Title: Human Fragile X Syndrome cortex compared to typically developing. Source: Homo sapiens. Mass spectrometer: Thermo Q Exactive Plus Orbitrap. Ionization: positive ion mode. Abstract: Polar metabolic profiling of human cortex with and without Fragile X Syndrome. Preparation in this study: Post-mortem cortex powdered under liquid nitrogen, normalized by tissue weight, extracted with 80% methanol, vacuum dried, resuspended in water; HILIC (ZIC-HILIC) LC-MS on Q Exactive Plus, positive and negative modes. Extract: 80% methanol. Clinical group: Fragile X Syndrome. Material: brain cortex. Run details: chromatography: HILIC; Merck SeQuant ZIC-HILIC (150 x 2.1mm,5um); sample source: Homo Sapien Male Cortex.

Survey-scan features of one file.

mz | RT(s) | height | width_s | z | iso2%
183.074 | 364 | 1.1e5 | 17 | - | -
512.157 | 364 | 1.1e5 | 16 | - | -
327.166 | 364 | 1.1e5 | 43 | - | -
168.102 | 364 | 5.7e4 | 19 | - | -
512.175 | 366 | 2.0e5 | 20 | - | -
223.069 | 366 | 1.3e5 | 17 | - | -
82.066 | 366 | 7.9e4 | 30 | - | -
208.133 | 366 | 5.8e4 | 14 | - | -
144.982 | 367 | 6.5e5 | 7 | - | -
194.102 | 367 | 2.8e5 | 30 | - | -
112.022 | 367 | 2.1e5 | 25 | - | -
192.050 | 367 | 2.0e5 | 29 | - | -
110.060 | 367 | 7.7e4 | 33 | - | -
261.121 | 367 | 6.8e4 | 25 | - | -
169.134 | 367 | 6.2e4 | 32 | - | -
162.112 | 367 | 5.8e4 | 26 | - | -
297.242 | 367 | 5.3e4 | 20 | - | -
246.108 | 369 | 3.8e5 | 22 | - | -
119.016 | 369 | 3.8e5 | 17 | - | -
190.107 | 369 | 3.7e5 | 68 | - | -
100.051 | 369 | 3.6e5 | 16 | - | -
130.032 | 369 | 2.7e5 | 53 | - | -
148.060 | 369 | 2.6e5 | 23 | - | -
176.092 | 369 | 1.9e5 | 30 | - | -
131.118 | 369 | 1.2e5 | 127 | - | -
417.376 | 369 | 1.1e5 | 45 | - | -
128.954 | 369 | 9.7e4 | 29 | - | -
212.105 | 369 | 7.8e4 | 10 | - | -
407.228 | 369 | 4.2e4 | 16 | - | -
144.066 | 370 | 3.2e5 | 30 | - | -
106.050 | 370 | 2.0e5 | 22 | - | -
150.077 | 370 | 1.7e5 | 19 | - | -
179.048 | 370 | 1.5e5 | 29 | - | -
307.165 | 370 | 1.4e5 | 26 | - | -
245.082 | 370 | 1.2e5 | 41 | - | -
72.045 | 370 | 7.5e4 | 53 | - | -
156.102 | 370 | 6.1e4 | 70 | - | -
136.043 | 370 | 5.4e4 | 10 | - | -
132.077 | 370 | 4.5e4 | 19 | - | -
219.174 | 370 | 4.2e4 | 13 | - | -
194.118 | 372 | 5.1e5 | 116 | - | -
173.042 | 372 | 2.2e5 | 19 | - | -
199.063 | 372 | 1.6e5 | 19 | - | -
96.045 | 372 | 1.4e5 | 38 | - | -
267.155 | 372 | 1.3e5 | 28 | - | -
162.022 | 372 | 7.2e4 | 25 | - | -
291.047 | 372 | 5.7e4 | 17 | - | -
109.101 | 372 | 5.1e4 | 28 | - | -
136.112 | 372 | 3.8e4 | 10 | - | -
205.118 | 373 | 5.0e5 | 19 | - | -
222.097 | 373 | 5.0e5 | 26 | - | -
257.113 | 373 | 2.0e5 | 19 | - | -
168.066 | 373 | 2.0e5 | 29 | - | -
204.134 | 373 | 1.5e5 | 16 | - | -
95.024 | 373 | 6.8e4 | 13 | - | -
192.033 | 373 | 5.6e4 | 22 | - | -
249.021 | 373 | 5.0e4 | 13 | - | -
428.175 | 373 | 3.9e4 | 13 | - | -
96.081 | 374 | 5.6e5 | 103 | - | -
184.181 | 374 | 4.3e5 | 165 | - | -
185.165 | 374 | 3.2e5 | 29 | - | -
130.061 | 374 | 3.1e5 | 17 | - | -
126.055 | 374 | 2.2e5 | 48 | - | -
159.149 | 374 | 2.0e5 | 120 | - | -
87.092 | 374 | 2.0e5 | 175 | - | -
357.151 | 374 | 1.1e5 | 12 | - | -
205.082 | 374 | 1.0e5 | 23 | - | -
455.180 | 374 | 8.5e4 | 16 | - | -
121.040 | 374 | 5.5e4 | 17 | - | -
343.136 | 374 | 5.0e4 | 7 | - | -
106.087 | 374 | 4.0e4 | 10 | - | -
111.056 | 376 | 1.5e5 | 30 | - | -
142.086 | 376 | 8.5e4 | 127 | - | -
324.217 | 376 | 7.3e4 | 33 | - | -
170.081 | 376 | 6.6e4 | 39 | - | -
154.086 | 376 | 4.7e4 | 20 | - | -
188.055 | 376 | 4.1e4 | 9 | - | -
253.216 | 376 | 4.0e4 | 13 | - | -
239.139 | 377 | 4.2e5 | 133 | - | -
275.124 | 377 | 3.3e5 | 22 | - | -
314.171 | 377 | 1.3e5 | 56 | - | -
269.112 | 377 | 1.1e5 | 64 | - | -
477.162 | 377 | 5.9e4 | 13 | - | -
339.264 | 377 | 5.7e4 | 26 | - | -
230.113 | 377 | 5.6e4 | 19 | - | -
237.087 | 377 | 5.1e4 | 10 | - | -
126.128 | 377 | 4.1e4 | 16 | - | -
160.060 | 379 | 5.2e5 | 20 | - | -
191.103 | 379 | 5.0e5 | 29 | - | -
100.022 | 379 | 1.0e5 | 45 | - | -
316.284 | 379 | 7.2e4 | 75 | - | -
228.117 | 379 | 6.8e4 | 30 | - | -
289.176 | 379 | 6.4e4 | 25 | - | -
113.071 | 379 | 4.5e4 | 10 | - | -
224.113 | 380 | 1.3e5 | 30 | - | -
120.066 | 380 | 9.3e4 | 28 | - | -
500.178 | 380 | 8.7e4 | 30 | - | -
116.062 | 380 | 5.9e4 | 17 | - | -
101.108 | 380 | 5.0e4 | 26 | - | -
159.157 | 380 | 5.0e4 | 29 | - | -
